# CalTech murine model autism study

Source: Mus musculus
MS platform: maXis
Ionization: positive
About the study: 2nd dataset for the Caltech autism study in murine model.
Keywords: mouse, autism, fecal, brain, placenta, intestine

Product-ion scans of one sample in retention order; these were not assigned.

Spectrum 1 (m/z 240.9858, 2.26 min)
mz:114.0364; y:23
mz:114.0528; y:24
mz:120.0571; y:18
mz:121.0812; y:14
mz:125.0761; y:16
mz:144.0603; y:14
mz:146.0546; y:24
mz:162.9711; y:24
mz:163.1076; y:18
mz:171.0323; y:13
mz:180.9845; y:100
mz:198.9983; y:68
mz:200.0025; y:20
mz:228.0766; y:14

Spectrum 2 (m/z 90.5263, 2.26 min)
mz:79.0188; y:15
mz:87.0042; y:31
mz:88.0220; y:100
mz:89.0120; y:16

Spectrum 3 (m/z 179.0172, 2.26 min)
mz:79.0224; y:6
mz:97.9882; y:11
mz:101.0035; y:100
mz:116.0080; y:13
mz:119.0114; y:5
mz:125.9664; y:10
mz:129.1023; y:12
mz:150.0002; y:9
mz:152.9590; y:18
mz:155.9783; y:7
mz:157.9766; y:8
mz:168.9610; y:6

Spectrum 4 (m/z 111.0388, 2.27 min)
mz:87.0043; y:100
mz:88.0065; y:9
mz:88.0251; y:20
mz:90.9443; y:8
mz:94.9033; y:9
mz:96.0088; y:36
mz:102.9554; y:9
mz:108.0211; y:11

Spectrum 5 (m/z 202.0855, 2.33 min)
mz:98.9880; y:11
mz:129.0674; y:10
mz:134.0581; y:17
mz:146.0600; y:17
mz:157.0613; y:9
mz:158.8739; y:9
mz:162.9745; y:8
mz:174.0556; y:11
mz:174.0887; y:10
mz:178.0391; y:8
mz:179.0687; y:10
mz:180.9825; y:11
mz:189.0302; y:9
mz:202.0841; y:100

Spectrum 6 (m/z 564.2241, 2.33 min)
mz:133.0593; y:11
mz:136.0782; y:13
mz:144.0090; y:11
mz:264.1035; y:9
mz:285.1140; y:9
mz:298.1154; y:11
mz:417.1645; y:13
mz:435.1744; y:10
mz:437.1836; y:9
mz:479.0638; y:9
mz:483.2737; y:9
mz:545.4948; y:21
mz:561.9565; y:9
mz:564.2247; y:100

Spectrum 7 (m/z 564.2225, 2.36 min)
mz:120.0773; y:15
mz:129.1002; y:14
mz:133.0997; y:15
mz:136.0755; y:20
mz:154.9895; y:22
mz:223.1120; y:14
mz:264.1066; y:22
mz:296.1165; y:15
mz:435.1795; y:16
mz:528.9960; y:20
mz:538.2585; y:17
mz:544.7902; y:14
mz:554.0563; y:17
mz:564.2224; y:100

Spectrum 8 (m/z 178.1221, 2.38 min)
mz:79.0208; y:12
mz:97.9953; y:12
mz:101.0027; y:100
mz:106.9921; y:9
mz:127.0032; y:13
mz:134.9622; y:15
mz:143.0834; y:9
mz:143.1059; y:10
mz:157.0541; y:9
mz:160.0314; y:9
mz:167.0346; y:15
mz:168.0363; y:10
mz:172.9529; y:10
mz:178.1259; y:52

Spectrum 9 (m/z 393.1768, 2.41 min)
mz:119.0281; y:6
mz:137.0450; y:100
mz:138.0417; y:10
mz:151.1134; y:7
mz:198.0133; y:7
mz:261.9853; y:6
mz:275.0220; y:8
mz:312.9591; y:7
mz:333.1591; y:11
mz:361.1311; y:9
mz:361.1512; y:10
mz:369.0804; y:8
mz:390.7177; y:7
mz:393.1739; y:89

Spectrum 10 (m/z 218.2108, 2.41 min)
mz:92.9551; y:87
mz:115.9842; y:80
mz:132.0012; y:100
mz:134.9594; y:41
mz:147.0547; y:77
mz:150.9530; y:56
mz:152.9642; y:74
mz:161.0911; y:82
mz:172.1701; y:69
mz:179.9464; y:67
mz:196.9464; y:100
mz:198.0162; y:46
mz:200.2017; y:46
mz:215.0307; y:54

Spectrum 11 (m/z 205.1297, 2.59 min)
mz:84.9604; y:18
mz:102.0591; y:16
mz:120.0465; y:13
mz:130.0781; y:11
mz:134.9769; y:21
mz:139.0597; y:15
mz:161.0949; y:19
mz:162.9701; y:21
mz:164.0829; y:16
mz:178.1228; y:18
mz:184.1065; y:13
mz:198.9970; y:13
mz:200.0163; y:11
mz:205.1280; y:100

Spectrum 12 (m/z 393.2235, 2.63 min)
mz:91.0556; y:7
mz:136.0723; y:12
mz:172.0764; y:7
mz:188.9592; y:8
mz:234.9722; y:7
mz:237.0014; y:8
mz:239.0145; y:16
mz:257.0148; y:10
mz:271.9967; y:9
mz:282.1071; y:7
mz:332.9613; y:7
mz:375.2090; y:22
mz:391.2086; y:10
mz:393.2285; y:100

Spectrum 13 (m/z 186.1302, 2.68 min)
mz:75.0270; y:16
mz:84.9617; y:9
mz:89.0420; y:13
mz:90.9496; y:12
mz:101.0579; y:9
mz:127.0939; y:25
mz:135.0245; y:10
mz:143.0950; y:11
mz:145.1059; y:25
mz:163.1151; y:100
mz:163.9423; y:14
mz:169.0385; y:13
mz:181.1246; y:92
mz:186.1325; y:48

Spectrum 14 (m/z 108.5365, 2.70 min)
mz:86.0083; y:60
mz:87.0035; y:23
mz:96.0100; y:100

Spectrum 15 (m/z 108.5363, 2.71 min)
mz:79.0544; y:89
mz:86.0043; y:81
mz:90.9521; y:57
mz:95.0304; y:100
mz:96.0106; y:68
mz:104.0133; y:65

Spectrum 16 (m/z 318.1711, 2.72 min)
mz:145.1042; y:13
mz:161.1006; y:14
mz:162.9736; y:14
mz:166.1278; y:11
mz:182.1505; y:29
mz:223.1177; y:12
mz:240.1458; y:31
mz:240.9854; y:27
mz:257.0121; y:11
mz:259.0043; y:18
mz:266.1317; y:11
mz:273.1629; y:12
mz:288.1090; y:13
mz:318.1727; y:100

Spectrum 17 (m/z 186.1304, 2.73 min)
mz:75.0296; y:10
mz:97.0654; y:12
mz:127.0917; y:14
mz:127.9741; y:12
mz:145.1042; y:11
mz:148.9771; y:10
mz:156.9875; y:11
mz:158.0289; y:16
mz:163.1145; y:100
mz:164.1114; y:19
mz:168.9879; y:12
mz:181.1247; y:43
mz:183.0751; y:15
mz:186.1332; y:92

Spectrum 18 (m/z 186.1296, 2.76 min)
mz:75.0276; y:7
mz:123.1182; y:7
mz:127.0980; y:15
mz:128.0919; y:11
mz:129.9700; y:9
mz:145.1053; y:24
mz:150.0634; y:7
mz:163.1159; y:100
mz:164.1103; y:12
mz:181.0861; y:7
mz:181.1251; y:30
mz:181.9482; y:8
mz:182.1191; y:8
mz:186.1311; y:79

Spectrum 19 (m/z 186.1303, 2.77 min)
mz:75.0274; y:11
mz:79.0232; y:11
mz:94.0373; y:6
mz:107.0857; y:6
mz:117.0754; y:6
mz:127.0955; y:9
mz:142.9642; y:6
mz:145.0715; y:7
mz:145.1030; y:19
mz:162.0068; y:9
mz:163.1140; y:100
mz:164.0644; y:6
mz:181.1243; y:67
mz:186.1287; y:79

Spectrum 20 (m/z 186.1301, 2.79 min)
mz:79.0213; y:9
mz:93.0384; y:11
mz:120.9853; y:7
mz:121.0667; y:8
mz:127.0978; y:10
mz:141.9902; y:6
mz:145.1054; y:26
mz:156.0343; y:8
mz:163.1135; y:100
mz:164.0585; y:6
mz:164.1162; y:14
mz:165.1144; y:9
mz:181.1262; y:53
mz:186.1305; y:80

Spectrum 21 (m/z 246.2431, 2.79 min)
mz:124.0856; y:11
mz:168.9166; y:13
mz:172.9879; y:20
mz:173.1209; y:11
mz:175.0776; y:16
mz:180.9800; y:17
mz:182.1634; y:12
mz:185.0005; y:10
mz:186.9275; y:47
mz:189.9126; y:20
mz:203.2166; y:15
mz:215.1137; y:23
mz:235.1473; y:16
mz:246.2403; y:100

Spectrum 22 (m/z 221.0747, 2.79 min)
mz:101.0017; y:7
mz:129.0295; y:6
mz:134.9585; y:7
mz:134.9769; y:5
mz:143.0837; y:8
mz:160.0229; y:6
mz:163.0415; y:7
mz:177.0475; y:28
mz:177.0941; y:6
mz:178.9436; y:5
mz:194.0180; y:5
mz:196.9246; y:6
mz:196.9559; y:6
mz:221.0762; y:100

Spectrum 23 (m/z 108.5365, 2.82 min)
mz:87.0056; y:100
mz:95.0105; y:55
mz:96.0094; y:48
mz:105.0108; y:11

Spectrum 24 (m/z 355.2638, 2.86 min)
mz:97.0269; y:58
mz:98.0724; y:76
mz:133.0633; y:66
mz:159.1286; y:78
mz:163.0258; y:68
mz:206.1159; y:62
mz:215.1844; y:56
mz:239.1145; y:66
mz:290.1522; y:66
mz:299.2005; y:86
mz:314.1518; y:62
mz:335.2165; y:78
mz:338.2764; y:100
mz:353.2246; y:66

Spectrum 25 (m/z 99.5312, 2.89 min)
mz:76.9997; y:49
mz:78.0016; y:45
mz:87.0048; y:100
mz:87.0246; y:44
mz:90.9851; y:42
mz:95.0090; y:55
mz:96.0083; y:49
mz:97.0269; y:100

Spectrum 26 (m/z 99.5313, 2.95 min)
mz:76.9993; y:41
mz:77.9952; y:27
mz:87.0038; y:99
mz:88.0218; y:81
mz:88.8891; y:27
mz:90.9525; y:23
mz:95.0080; y:45
mz:96.0096; y:100
mz:97.0272; y:44

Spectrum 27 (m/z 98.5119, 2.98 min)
mz:77.0022; y:26
mz:86.0031; y:21
mz:87.0040; y:47
mz:88.0229; y:34
mz:95.0105; y:24
mz:96.0091; y:100
mz:96.0780; y:7
mz:96.1178; y:11

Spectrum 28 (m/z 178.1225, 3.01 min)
mz:101.0035; y:100
mz:101.0729; y:6
mz:119.0559; y:21
mz:125.0102; y:9
mz:134.9513; y:9
mz:149.0300; y:8
mz:150.9128; y:6
mz:151.0546; y:8
mz:152.9678; y:7
mz:154.9910; y:14
mz:159.0060; y:10
mz:161.0760; y:10
mz:166.9707; y:12
mz:178.1204; y:69

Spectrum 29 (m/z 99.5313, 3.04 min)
mz:80.9927; y:30
mz:87.0050; y:100
mz:88.0239; y:19
mz:90.0454; y:26
mz:90.9469; y:20
mz:97.0099; y:47

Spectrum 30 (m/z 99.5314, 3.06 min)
mz:74.9749; y:22
mz:79.0172; y:43
mz:86.0039; y:51
mz:87.0047; y:91
mz:89.0114; y:26
mz:90.9484; y:42
mz:95.0103; y:100
mz:96.0094; y:63
mz:97.0285; y:35
mz:98.0059; y:25

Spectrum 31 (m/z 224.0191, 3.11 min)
mz:81.0053; y:5
mz:136.0183; y:6
mz:146.0538; y:6
mz:153.0198; y:6
mz:155.9768; y:7
mz:159.9669; y:14
mz:162.0419; y:8
mz:166.9870; y:20
mz:167.9927; y:46
mz:195.0515; y:5
mz:199.0172; y:7
mz:200.9705; y:15
mz:203.0535; y:5
mz:224.0218; y:100

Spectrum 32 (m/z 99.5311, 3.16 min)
mz:77.0005; y:18
mz:79.0207; y:28
mz:83.9967; y:11
mz:86.0034; y:5
mz:87.0044; y:100
mz:88.0043; y:14
mz:88.0232; y:26
mz:95.0083; y:26
mz:96.0106; y:55
mz:97.0308; y:19

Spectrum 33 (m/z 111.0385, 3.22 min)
mz:77.9999; y:16
mz:87.0041; y:100
mz:88.0050; y:14
mz:88.0217; y:23
mz:95.0093; y:19
mz:96.0089; y:70
mz:97.0259; y:18
mz:98.0074; y:28
mz:99.0130; y:79
mz:100.0717; y:17
mz:104.0143; y:21
mz:107.0011; y:14

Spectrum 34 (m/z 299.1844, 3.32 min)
mz:79.0200; y:50
mz:133.0662; y:61
mz:157.0947; y:50
mz:162.9733; y:100
mz:173.9284; y:68
mz:183.0893; y:55
mz:205.0186; y:75
mz:223.9439; y:55
mz:228.0150; y:59
mz:240.9423; y:59
mz:257.9334; y:70
mz:275.2605; y:55
mz:277.0179; y:68
mz:279.9428; y:55

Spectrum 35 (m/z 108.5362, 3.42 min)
mz:80.9704; y:100
mz:86.0074; y:66
mz:87.0063; y:34
mz:95.0160; y:77
mz:98.0106; y:77

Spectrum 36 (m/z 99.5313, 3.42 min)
mz:86.0040; y:100
mz:87.0048; y:49
mz:95.0112; y:35
mz:96.0127; y:72
mz:97.0086; y:74
mz:97.0297; y:76

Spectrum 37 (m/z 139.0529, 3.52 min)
mz:79.0223; y:100
mz:80.9467; y:9
mz:90.9494; y:8
mz:111.0589; y:7
mz:113.9852; y:10
mz:116.0053; y:41
mz:121.0376; y:9
mz:125.0109; y:49
mz:127.0012; y:10

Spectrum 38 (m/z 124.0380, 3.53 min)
mz:81.0148; y:15
mz:109.0365; y:19
mz:113.9626; y:12
mz:124.0377; y:100

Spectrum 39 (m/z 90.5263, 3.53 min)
mz:79.0206; y:30
mz:87.0037; y:13
mz:88.0232; y:100

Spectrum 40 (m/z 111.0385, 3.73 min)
mz:77.9983; y:21
mz:79.0182; y:34
mz:87.0038; y:100
mz:88.0042; y:23
mz:88.0234; y:58
mz:90.9461; y:10
mz:96.0098; y:85
mz:97.0094; y:44
mz:97.0282; y:24
mz:97.0914; y:10
mz:99.0129; y:44
mz:99.9469; y:24
mz:101.9855; y:8
mz:105.0162; y:49

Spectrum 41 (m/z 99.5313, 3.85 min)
mz:87.0067; y:88
mz:88.0012; y:37
mz:88.0186; y:30
mz:95.0047; y:13
mz:96.0101; y:100

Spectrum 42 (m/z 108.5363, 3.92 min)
mz:79.0237; y:42
mz:86.0058; y:93
mz:87.0009; y:66
mz:95.0097; y:92
mz:96.0046; y:53
mz:98.0113; y:58
mz:99.0113; y:76
mz:104.0110; y:100

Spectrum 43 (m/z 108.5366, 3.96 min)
mz:75.0110; y:54
mz:87.0056; y:100
mz:99.0024; y:57

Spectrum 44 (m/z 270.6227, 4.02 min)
mz:79.0232; y:49
mz:118.9183; y:71
mz:136.9720; y:46
mz:149.0409; y:52
mz:154.9395; y:62
mz:161.1335; y:54
mz:172.9495; y:100
mz:174.9806; y:52
mz:184.0715; y:90
mz:208.9761; y:41
mz:230.9126; y:49
mz:248.9769; y:79
mz:255.0115; y:46
mz:266.9806; y:75

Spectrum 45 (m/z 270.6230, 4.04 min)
mz:116.0068; y:43
mz:151.1064; y:49
mz:154.9185; y:34
mz:156.9805; y:50
mz:192.9523; y:100
mz:198.8857; y:46
mz:201.9852; y:37
mz:209.0381; y:47
mz:209.0748; y:44
mz:228.9821; y:73
mz:231.0165; y:41
mz:239.0147; y:36
mz:241.0851; y:40
mz:248.9624; y:94

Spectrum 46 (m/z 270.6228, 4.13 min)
mz:136.9714; y:39
mz:137.9238; y:40
mz:151.1462; y:48
mz:152.9406; y:39
mz:154.9400; y:90
mz:154.9865; y:68
mz:165.0594; y:50
mz:167.9797; y:45
mz:172.9499; y:100
mz:192.9656; y:39
mz:208.8696; y:100
mz:246.9944; y:45
mz:266.9543; y:40
mz:266.9857; y:37

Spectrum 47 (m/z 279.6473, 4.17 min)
mz:86.0923; y:49
mz:143.0961; y:38
mz:154.0542; y:35
mz:154.9380; y:35
mz:162.9732; y:47
mz:165.0233; y:39
mz:170.9113; y:36
mz:172.0449; y:51
mz:184.0721; y:100
mz:188.9220; y:39
mz:198.9264; y:49
mz:208.1128; y:34
mz:240.1034; y:66
mz:272.1498; y:36

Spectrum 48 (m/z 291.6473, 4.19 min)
mz:86.0952; y:62
mz:88.0406; y:62
mz:125.0015; y:60
mz:136.9381; y:76
mz:175.1172; y:58
mz:184.0676; y:67
mz:188.9714; y:89
mz:198.9713; y:58
mz:213.0214; y:58
mz:216.9821; y:71
mz:249.1527; y:62
mz:255.1268; y:73
mz:270.7849; y:73
mz:277.2820; y:100

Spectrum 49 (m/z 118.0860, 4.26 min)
mz:94.0131; y:11
mz:98.9840; y:12
mz:105.9995; y:11
mz:116.0072; y:9
mz:118.0845; y:100

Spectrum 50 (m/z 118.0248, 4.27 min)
mz:90.9517; y:100
mz:107.9984; y:59

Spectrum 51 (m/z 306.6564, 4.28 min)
mz:118.9211; y:29
mz:136.9640; y:24
mz:162.9439; y:27
mz:170.9539; y:21
mz:181.0243; y:51
mz:184.0737; y:59
mz:188.9662; y:33
mz:216.9814; y:27
mz:240.0968; y:100
mz:266.9615; y:24
mz:268.1444; y:21
mz:277.1547; y:49
mz:285.0699; y:33
mz:295.1943; y:23

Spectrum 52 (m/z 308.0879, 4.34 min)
mz:137.9513; y:23
mz:170.9555; y:25
mz:184.0730; y:19
mz:188.9671; y:36
mz:230.9585; y:23
mz:233.0117; y:18
mz:240.0552; y:20
mz:248.9667; y:39
mz:266.8741; y:20
mz:274.0855; y:24
mz:285.0725; y:100
mz:286.0695; y:19
mz:287.0882; y:23
mz:303.0813; y:63

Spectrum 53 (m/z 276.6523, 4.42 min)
mz:104.1097; y:52
mz:121.0245; y:30
mz:125.0006; y:24
mz:130.9995; y:38
mz:149.0262; y:26
mz:170.0455; y:24
mz:176.0459; y:27
mz:184.0716; y:100
mz:229.1264; y:27
mz:248.7920; y:24
mz:252.0266; y:24
mz:254.9918; y:59
mz:255.9254; y:31
mz:267.9001; y:27

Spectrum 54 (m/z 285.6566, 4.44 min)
mz:136.9304; y:69
mz:167.0433; y:56
mz:172.9501; y:84
mz:184.0721; y:77
mz:210.9671; y:100
mz:228.9759; y:85
mz:241.1948; y:51
mz:255.8446; y:64
mz:258.0384; y:71
mz:265.0645; y:64
mz:276.8429; y:69
mz:276.8680; y:57
mz:276.8994; y:51
mz:277.1573; y:74

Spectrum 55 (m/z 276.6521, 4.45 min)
mz:104.1036; y:100
mz:130.9990; y:33
mz:149.0609; y:39
mz:152.9010; y:46
mz:163.0181; y:57
mz:178.9168; y:44
mz:184.0732; y:71
mz:198.9701; y:57
mz:210.9703; y:66
mz:214.9428; y:57
mz:237.9844; y:42
mz:246.9960; y:35
mz:259.1367; y:35
mz:268.1530; y:42

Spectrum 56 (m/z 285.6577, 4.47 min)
mz:104.1056; y:56
mz:171.9037; y:52
mz:174.9616; y:48
mz:183.0145; y:69
mz:184.0713; y:80
mz:210.9768; y:57
mz:216.9782; y:100
mz:228.9881; y:85
mz:243.0093; y:50
mz:243.1375; y:63
mz:246.8097; y:67
mz:273.0021; y:59
mz:276.8541; y:56
mz:277.1513; y:54

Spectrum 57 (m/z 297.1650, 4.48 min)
mz:137.0928; y:26
mz:149.0203; y:36
mz:158.0388; y:29
mz:177.0288; y:28
mz:183.1289; y:32
mz:184.0708; y:32
mz:214.9370; y:44
mz:239.2399; y:50
mz:254.0055; y:42
mz:256.0006; y:100
mz:274.0152; y:35
mz:276.7811; y:34
mz:294.1263; y:28
mz:294.1553; y:36

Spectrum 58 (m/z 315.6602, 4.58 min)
mz:83.0847; y:61
mz:95.0870; y:50
mz:97.0955; y:42
mz:140.9386; y:56
mz:150.9496; y:47
mz:154.9879; y:48
mz:172.9589; y:48
mz:184.0733; y:47
mz:212.2352; y:100
mz:214.9403; y:84
mz:241.0895; y:55
mz:248.3035; y:61
mz:256.0054; y:81
mz:277.1544; y:47

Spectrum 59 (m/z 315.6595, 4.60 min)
mz:87.0259; y:95
mz:123.1190; y:65
mz:150.9566; y:65
mz:176.0241; y:86
mz:184.0873; y:81
mz:214.9381; y:84
mz:229.1618; y:74
mz:253.2749; y:74
mz:256.0035; y:67
mz:256.9801; y:100
mz:267.8170; y:70
mz:276.1347; y:81
mz:296.1653; y:88
mz:298.1017; y:77

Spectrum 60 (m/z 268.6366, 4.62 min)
mz:81.0720; y:29
mz:131.0008; y:20
mz:136.9307; y:38
mz:154.9258; y:25
mz:158.0357; y:21
mz:172.9382; y:19
mz:178.0509; y:33
mz:184.0719; y:100
mz:190.9617; y:29
mz:197.1051; y:17
mz:213.9536; y:36
mz:216.9802; y:21
mz:218.9431; y:27
mz:231.9715; y:18

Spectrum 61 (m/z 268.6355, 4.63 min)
mz:86.0966; y:38
mz:113.1333; y:31
mz:127.1130; y:28
mz:162.9522; y:66
mz:180.9551; y:57
mz:183.1329; y:38
mz:184.0765; y:100
mz:198.9693; y:32
mz:209.9621; y:38
mz:213.9559; y:89
mz:221.2264; y:31
mz:240.0975; y:30
mz:240.9523; y:31
mz:245.9531; y:38

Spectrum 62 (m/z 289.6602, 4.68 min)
mz:83.0856; y:79
mz:101.0082; y:55
mz:158.0329; y:41
mz:162.9387; y:37
mz:172.9486; y:37
mz:184.0706; y:40
mz:237.9922; y:63
mz:240.1012; y:54
mz:241.1024; y:41
mz:247.0985; y:44
mz:252.9583; y:41
mz:256.0911; y:54
mz:274.0161; y:100
mz:283.9738; y:42

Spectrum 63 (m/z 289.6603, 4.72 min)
mz:97.1013; y:42
mz:124.9993; y:41
mz:151.1025; y:48
mz:152.9442; y:37
mz:170.0051; y:42
mz:210.9629; y:48
mz:228.9906; y:41
mz:237.9907; y:58
mz:240.1029; y:100
mz:241.9880; y:38
mz:265.1220; y:40
mz:278.1663; y:44
mz:282.7296; y:46
mz:286.1601; y:40

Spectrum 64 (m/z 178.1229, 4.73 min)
mz:97.9918; y:7
mz:100.9737; y:5
mz:101.0024; y:41
mz:106.9985; y:10
mz:116.9893; y:9
mz:119.0498; y:38
mz:134.9780; y:6
mz:136.0681; y:5
mz:146.9005; y:4
mz:174.9936; y:10
mz:178.1207; y:100

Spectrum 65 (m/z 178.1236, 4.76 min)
mz:91.0517; y:11
mz:99.0533; y:11
mz:101.0027; y:63
mz:110.8608; y:8
mz:119.0472; y:27
mz:134.9558; y:15
mz:136.1067; y:12
mz:136.9315; y:9
mz:150.9674; y:5
mz:152.9634; y:9
mz:153.0027; y:13
mz:167.0232; y:9
mz:175.9753; y:18
mz:178.1252; y:100

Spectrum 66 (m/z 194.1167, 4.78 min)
mz:99.9860; y:10
mz:131.9695; y:7
mz:135.0474; y:28
mz:146.9976; y:6
mz:167.9723; y:12
mz:169.0403; y:11
mz:171.9942; y:8
mz:172.9588; y:8
mz:194.1148; y:100

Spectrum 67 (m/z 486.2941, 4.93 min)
mz:247.0558; y:9
mz:312.7277; y:7
mz:313.2706; y:100
mz:314.2274; y:13
mz:314.2744; y:22
mz:332.0935; y:9
mz:362.1899; y:7
mz:383.2117; y:9
mz:391.1285; y:7
mz:425.2492; y:7
mz:443.2523; y:23
mz:449.2578; y:13
mz:467.2861; y:8
mz:486.2930; y:49

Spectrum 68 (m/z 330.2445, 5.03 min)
mz:102.9604; y:12
mz:120.0855; y:11
mz:136.9307; y:18
mz:199.0003; y:18
mz:210.9769; y:13
mz:226.2501; y:28
mz:284.2346; y:19
mz:287.1430; y:15
mz:287.9561; y:18
mz:294.2988; y:16
mz:303.9733; y:12
mz:312.3262; y:34
mz:314.0876; y:18
mz:330.2427; y:100

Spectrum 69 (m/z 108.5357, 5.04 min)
mz:87.0051; y:100
mz:95.0110; y:67
mz:96.0067; y:24
mz:98.0764; y:30
mz:105.0292; y:22
mz:107.0123; y:40

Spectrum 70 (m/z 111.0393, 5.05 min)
mz:79.0204; y:45
mz:82.9951; y:15
mz:87.0038; y:78
mz:96.0106; y:100
mz:97.0110; y:14
mz:98.0172; y:15
mz:99.0122; y:76
mz:106.0146; y:16
mz:111.0375; y:17

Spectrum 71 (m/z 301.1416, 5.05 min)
mz:122.0297; y:12
mz:154.9380; y:19
mz:178.9964; y:10
mz:181.0525; y:10
mz:186.9285; y:12
mz:198.9950; y:13
mz:203.1773; y:12
mz:209.9453; y:10
mz:217.1222; y:17
mz:234.1363; y:11
mz:257.1897; y:18
mz:284.2029; y:11
mz:289.0456; y:12
mz:301.1372; y:100

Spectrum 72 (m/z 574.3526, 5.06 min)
mz:104.1053; y:15
mz:125.0020; y:7
mz:184.0658; y:12
mz:324.2703; y:93
mz:325.2816; y:14
mz:389.2968; y:9
mz:395.7679; y:7
mz:427.3011; y:42
mz:428.3069; y:18
mz:444.1411; y:7
mz:534.4061; y:8
mz:548.3346; y:9
mz:572.3585; y:32
mz:574.3514; y:100

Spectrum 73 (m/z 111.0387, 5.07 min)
mz:79.0212; y:6
mz:86.9793; y:13
mz:87.0049; y:92
mz:88.0053; y:10
mz:88.0234; y:12
mz:90.9462; y:7
mz:96.0099; y:100
mz:97.0280; y:15
mz:98.9602; y:4
mz:99.0122; y:40
mz:106.0120; y:12
mz:108.0206; y:9

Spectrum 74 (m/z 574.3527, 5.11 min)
mz:149.0216; y:18
mz:184.0746; y:12
mz:205.0878; y:15
mz:279.1572; y:14
mz:301.1390; y:100
mz:324.2687; y:46
mz:325.2651; y:15
mz:389.3057; y:12
mz:427.3036; y:39
mz:428.2957; y:15
mz:539.1121; y:9
mz:540.2679; y:9
mz:556.2935; y:10
mz:574.3486; y:53

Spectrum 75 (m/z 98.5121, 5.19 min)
mz:77.9998; y:32
mz:87.0031; y:100
mz:96.0112; y:56

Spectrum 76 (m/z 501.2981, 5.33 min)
mz:195.0025; y:11
mz:228.9790; y:8
mz:270.9327; y:8
mz:341.3057; y:38
mz:361.2064; y:6
mz:381.2991; y:7
mz:437.3939; y:6
mz:443.2576; y:10
mz:461.2627; y:100
mz:462.2697; y:17
mz:470.7924; y:6
mz:477.2266; y:12
mz:479.7711; y:8
mz:501.3011; y:51

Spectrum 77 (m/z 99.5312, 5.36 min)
mz:76.9979; y:38
mz:87.0038; y:100
mz:95.0090; y:90

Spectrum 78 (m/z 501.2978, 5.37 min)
mz:136.9321; y:8
mz:195.0001; y:14
mz:246.9945; y:5
mz:299.9164; y:6
mz:300.3112; y:5
mz:336.9785; y:5
mz:341.3041; y:38
mz:342.2999; y:8
mz:443.2607; y:6
mz:461.2616; y:100
mz:462.2605; y:6
mz:462.8187; y:5
mz:472.2383; y:6
mz:477.2311; y:6

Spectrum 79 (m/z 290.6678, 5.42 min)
mz:86.0963; y:20
mz:130.9995; y:27
mz:149.0110; y:24
mz:175.0168; y:20
mz:180.9640; y:53
mz:184.0731; y:100
mz:195.9445; y:22
mz:210.9648; y:22
mz:213.9552; y:34
mz:228.9721; y:24
mz:244.9515; y:33
mz:275.0121; y:24
mz:279.1784; y:29
mz:288.9814; y:20

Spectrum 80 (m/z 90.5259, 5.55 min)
mz:79.0187; y:20
mz:87.0036; y:48
mz:88.0229; y:100

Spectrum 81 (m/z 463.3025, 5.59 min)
mz:104.1049; y:6
mz:167.0516; y:7
mz:197.9935; y:5
mz:228.9783; y:6
mz:316.0052; y:7
mz:336.1189; y:6
mz:339.1952; y:6
mz:377.1965; y:7
mz:411.7611; y:6
mz:412.3111; y:10
mz:422.7382; y:5
mz:453.1929; y:7
mz:461.2887; y:9
mz:463.3000; y:100

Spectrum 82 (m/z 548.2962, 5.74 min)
mz:104.1068; y:10
mz:184.0709; y:34
mz:208.0038; y:18
mz:238.8898; y:8
mz:341.3062; y:27
mz:343.2039; y:11
mz:443.2550; y:24
mz:461.2624; y:48
mz:462.2742; y:13
mz:487.2103; y:10
mz:487.2882; y:12
mz:525.9880; y:10
mz:546.3533; y:74
mz:548.3031; y:100

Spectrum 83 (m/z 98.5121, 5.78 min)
mz:87.0016; y:36
mz:89.5039; y:7
mz:96.0070; y:43
mz:96.0801; y:4
mz:98.5131; y:100

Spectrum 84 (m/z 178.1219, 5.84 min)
mz:91.0539; y:18
mz:101.0013; y:23
mz:114.9769; y:10
mz:119.0443; y:22
mz:133.9567; y:11
mz:134.9566; y:8
mz:141.9596; y:9
mz:150.9673; y:8
mz:158.9320; y:10
mz:178.1192; y:100

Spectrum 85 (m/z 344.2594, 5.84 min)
mz:81.0723; y:6
mz:88.0200; y:7
mz:174.9906; y:6
mz:188.9281; y:5
mz:240.2732; y:21
mz:241.2622; y:5
mz:255.2113; y:9
mz:291.8957; y:7
mz:298.2542; y:12
mz:299.2641; y:7
mz:326.2755; y:8
mz:328.2289; y:6
mz:342.2694; y:8
mz:344.2584; y:100

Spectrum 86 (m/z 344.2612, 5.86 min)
mz:107.0886; y:6
mz:145.0639; y:7
mz:163.9767; y:6
mz:194.0183; y:7
mz:201.9711; y:7
mz:210.9638; y:5
mz:221.7590; y:5
mz:240.2706; y:11
mz:264.2715; y:11
mz:292.2013; y:5
mz:306.0029; y:6
mz:319.6899; y:7
mz:327.2299; y:5
mz:344.2609; y:100

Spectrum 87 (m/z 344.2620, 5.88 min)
mz:81.0719; y:13
mz:97.1006; y:9
mz:109.1096; y:13
mz:121.0663; y:9
mz:166.0638; y:7
mz:178.9418; y:8
mz:202.0243; y:8
mz:204.0038; y:9
mz:240.2239; y:12
mz:240.2700; y:29
mz:327.2397; y:10
mz:328.2398; y:11
mz:337.9162; y:7
mz:344.2590; y:100

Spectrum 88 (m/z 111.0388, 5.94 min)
mz:77.9978; y:7
mz:83.9971; y:7
mz:87.0046; y:100
mz:88.0196; y:9
mz:96.0088; y:24
mz:97.0256; y:17
mz:99.0161; y:23

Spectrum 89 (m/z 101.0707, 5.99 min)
mz:79.0182; y:48
mz:88.0218; y:39
mz:98.0166; y:7
mz:101.0692; y:100

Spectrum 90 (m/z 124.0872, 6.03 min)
mz:84.9577; y:6
mz:90.9430; y:7
mz:91.0276; y:6
mz:99.9455; y:7
mz:100.0338; y:9
mz:112.0057; y:10
mz:124.0868; y:100

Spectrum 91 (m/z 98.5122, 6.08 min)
mz:87.0045; y:42
mz:90.9457; y:20
mz:95.0313; y:26
mz:96.0085; y:100
